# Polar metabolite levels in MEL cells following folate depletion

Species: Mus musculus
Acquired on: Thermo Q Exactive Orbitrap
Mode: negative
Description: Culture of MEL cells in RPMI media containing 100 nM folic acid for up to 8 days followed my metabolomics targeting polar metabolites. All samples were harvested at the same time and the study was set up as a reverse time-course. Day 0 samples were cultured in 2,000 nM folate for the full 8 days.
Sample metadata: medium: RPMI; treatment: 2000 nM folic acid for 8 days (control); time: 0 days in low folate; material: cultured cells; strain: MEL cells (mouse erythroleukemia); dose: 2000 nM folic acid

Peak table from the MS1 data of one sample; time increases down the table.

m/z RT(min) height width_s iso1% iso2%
186.041 4.67 2.9e4 15 - -
130.051 4.69 5.0e5 10 - -
149.046 4.69 2.5e5 30 - -
250.979 4.69 8.0e4 32 - -
121.052 4.69 5.9e4 19 - -
168.955 4.69 3.7e4 22 - -
82.041 4.69 3.4e4 20 - -
455.161 4.69 3.1e4 17 - -
297.048 4.69 3.1e4 10 - -
266.953 4.69 3.0e4 10 - -
71.014 4.71 4.3e5 33 - -
243.013 4.71 1.4e5 30 - -
170.997 4.71 8.3e4 179 - -
395.048 4.71 6.0e4 33 - -
127.052 4.71 4.2e4 97 - -
316.951 4.71 3.5e4 35 - -
243.052 4.71 3.2e4 19 - -
182.992 4.74 1.0e5 25 - -
381.033 4.74 8.5e4 23 - -
152.981 4.74 7.9e4 30 - -
411.043 4.74 7.5e4 22 - -
460.332 4.74 2.7e4 9 - -
301.141 4.74 2.6e4 12 - -
300.988 4.76 3.3e4 10 - -
288.045 4.76 2.5e4 13 - -
110.976 4.79 1.3e5 20 - -
344.148 4.79 9.6e4 36 - -
222.034 4.79 7.9e4 36 - -
216.089 4.79 4.5e4 51 - -
273.093 4.79 3.2e4 103 - -
171.096 4.79 3.1e4 13 - -
235.073 4.79 2.6e4 15 - -
127.004 4.81 3.8e4 64 - -
226.109 4.81 3.3e4 44 - -
107.037 4.83 1.5e5 17 - -
287.042 4.83 1.3e5 28 - -
133.052 4.83 3.6e4 17 - -
122.036 4.83 3.3e4 7 - -
193.088 4.83 3.2e4 99 - -
165.093 4.83 3.2e4 36 - -
156.076 4.86 1.2e5 20 - -
113.061 4.86 3.8e4 32 - -
151.052 4.86 3.3e4 73 - -
395.391 4.86 2.6e4 13 - -
96.978 4.88 4.4e5 22 - -
232.925 4.88 2.7e5 6 - -
147.046 4.88 8.5e4 14 - -
142.015 4.88 7.9e4 42 - -
259.964 4.88 6.2e4 85 - -
129.025 4.88 5.2e4 9 - -
255.125 4.88 3.5e4 19 - -
167.108 4.88 3.0e4 26 - -
197.083 4.88 2.9e4 31 - -
125.901 4.91 9.9e4 28 - -
113.036 4.91 5.3e4 57 - -
176.104 4.91 4.6e4 20 - -
227.166 4.91 3.7e4 79 - -
245.078 4.91 3.5e4 22 - -
213.114 4.91 3.2e4 36 - -
251.130 4.91 2.8e4 9 - -
243.088 4.91 2.8e4 10 - -
225.150 4.91 2.7e4 32 - -
279.125 4.91 2.6e4 10 - -
96.009 4.91 2.4e4 36 - -
297.048 4.91 2.4e4 14 - -
95.025 4.91 2.3e4 15 - -
208.986 4.93 4.9e5 214 - -
148.008 4.93 1.8e5 39 - -
190.073 4.93 1.1e5 41 - -
214.092 4.93 5.9e4 14 - -
134.865 4.93 3.9e4 23 - -
190.019 4.93 3.7e4 35 - -
167.070 4.93 3.6e4 10 - -
223.135 4.93 3.0e4 36 - -
172.093 4.93 3.0e4 10 - -
185.112 4.93 2.8e4 54 - -
390.983 4.93 2.7e4 15 - -
155.000 4.93 2.7e4 22 - -
114.937 4.95 2.5e5 42 - -
94.978 4.95 9.5e4 52 - -
214.833 4.95 2.5e4 17 - -
844.579 4.95 2.5e4 16 - -
235.954 4.95 2.4e4 10 - -
80.012 4.98 6.9e4 55 - -
151.040 4.98 3.4e4 41 - -
148.953 4.98 3.1e4 7 - -
116.983 4.98 3.0e4 19 - -
102.020 4.98 3.0e4 9 - -
323.151 4.98 2.9e4 22 - -
280.237 4.98 2.7e4 13 - -
244.131 4.98 2.5e4 17 - -
84.951 5.00 1.4e5 7 - -
129.024 5.00 4.5e4 63 - -
178.018 5.00 3.4e4 41 - -
111.057 5.00 3.3e4 49 - -
94.951 5.00 3.2e4 12 - -
467.194 5.00 2.9e4 7 - -
181.088 5.00 2.5e4 13 - -
390.050 5.00 2.4e4 25 - -
148.062 5.03 2.0e5 26 - -
94.993 5.03 1.1e5 57 - -
252.111 5.03 6.8e4 22 - -
120.067 5.03 3.0e4 17 - -
297.281 5.03 2.7e4 7 - -
241.182 5.05 3.5e4 48 - -
309.281 5.05 3.1e4 28 - -
112.052 5.05 2.8e4 19 - -
339.328 5.05 2.7e4 16 - -
232.925 5.08 4.2e5 6 - -
194.940 5.08 1.3e5 6 - -
213.012 5.08 3.2e4 22 - -
239.093 5.08 3.1e4 13 - -
94.950 5.10 3.6e4 30 - -
238.010 5.10 3.2e4 18 - -
154.960 5.10 2.8e4 35 - -
167.035 5.12 4.1e4 28 - -
268.106 5.12 3.0e4 15 - -
195.906 5.12 2.6e4 18 - -
181.051 5.15 2.5e5 31 10 -
94.984 5.15 7.8e4 20 - -
295.996 5.15 3.3e4 48 - -
135.067 5.15 2.4e4 10 - -
136.052 5.17 4.5e4 44 - -
164.036 5.17 2.9e4 20 - -
210.114 5.17 2.6e4 17 - -
207.140 5.17 2.5e4 18 - -
294.905 5.17 2.4e4 20 - -
173.046 5.20 8.6e4 49 - -
232.925 5.22 2.6e5 6 - -
107.037 5.22 1.5e5 10 - -
132.057 5.22 1.3e5 10 - -
148.052 5.22 8.2e4 13 - -
310.903 5.22 7.9e4 6 - -
125.901 5.22 7.6e4 9 - -
121.052 5.22 6.8e4 10 - -
257.975 5.22 5.1e4 28 - -
191.108 5.22 4.8e4 28 - -
288.121 5.22 3.6e4 35 - -
346.057 5.22 3.4e4 13 - -
150.068 5.22 2.8e4 19 - -
95.986 5.22 2.5e4 12 - -
137.105 5.25 4.4e5 6 - -
226.084 5.25 2.0e5 20 13 -
272.966 5.25 8.6e4 31 - -
110.036 5.25 3.6e4 22 - -
280.904 5.25 3.2e4 16 - -
328.926 5.25 2.5e4 9 - -
144.031 5.27 4.7e5 33 - -
283.982 5.27 3.2e4 17 - -
275.002 5.27 2.9e4 18 - -
252.074 5.27 2.7e4 22 - -
90.028 5.29 4.2e5 7 - -
84.951 5.29 4.1e5 26 - -
258.968 5.29 2.4e5 26 - -
140.049 5.32 9.9e4 16 - -
91.040 5.32 8.4e4 23 - -
125.900 5.32 8.2e4 9 - -
167.932 5.32 6.5e4 26 - -
276.979 5.32 5.2e4 33 - -
274.963 5.32 3.2e4 18 - -
78.967 5.32 3.1e4 45 - -
360.890 5.32 3.1e4 25 - -
172.918 5.32 2.6e4 17 - -
96.978 5.34 4.4e5 10 - -
129.025 5.34 5.7e4 18 - -
188.898 5.34 5.6e4 17 - -
227.129 5.34 3.6e4 35 - -
220.888 5.34 2.9e4 36 - -
82.030 5.34 2.4e4 10 - -
274.982 5.37 1.5e5 28 - -
289.993 5.37 1.1e5 23 - -
125.047 5.37 3.1e4 26 - -
235.135 5.37 2.9e4 25 - -
215.093 5.37 2.6e4 28 - -
242.104 5.37 2.6e4 20 - -
280.237 5.37 2.5e4 16 - -
94.978 5.39 8.9e4 44 - -
168.082 5.39 6.1e4 211 - -
252.995 5.39 3.6e4 33 - -
172.099 5.39 2.6e4 36 - -
310.879 5.39 2.5e4 9 - -
122.033 5.39 2.5e4 16 - -
228.932 5.42 1.2e5 41 - -
273.998 5.42 5.3e4 29 - -
222.916 5.42 4.9e4 224 - -
330.132 5.42 3.4e4 31 - -
126.056 5.42 3.1e4 22 - -
467.195 5.42 3.0e4 9 - -
130.082 5.44 1.3e5 9 - -
130.137 5.44 5.1e4 10 - -
127.040 5.44 3.1e4 51 - -
156.944 5.46 1.7e5 220 - -
103.040 5.46 9.1e4 54 - -
130.038 5.46 5.2e4 14 - -
139.052 5.46 5.0e4 17 - -
232.925 5.49 2.9e5 14 - -
107.037 5.49 1.3e5 9 - -
215.013 5.49 7.1e4 20 - -
122.036 5.49 6.1e4 20 - -
139.976 5.49 4.9e4 12 - -
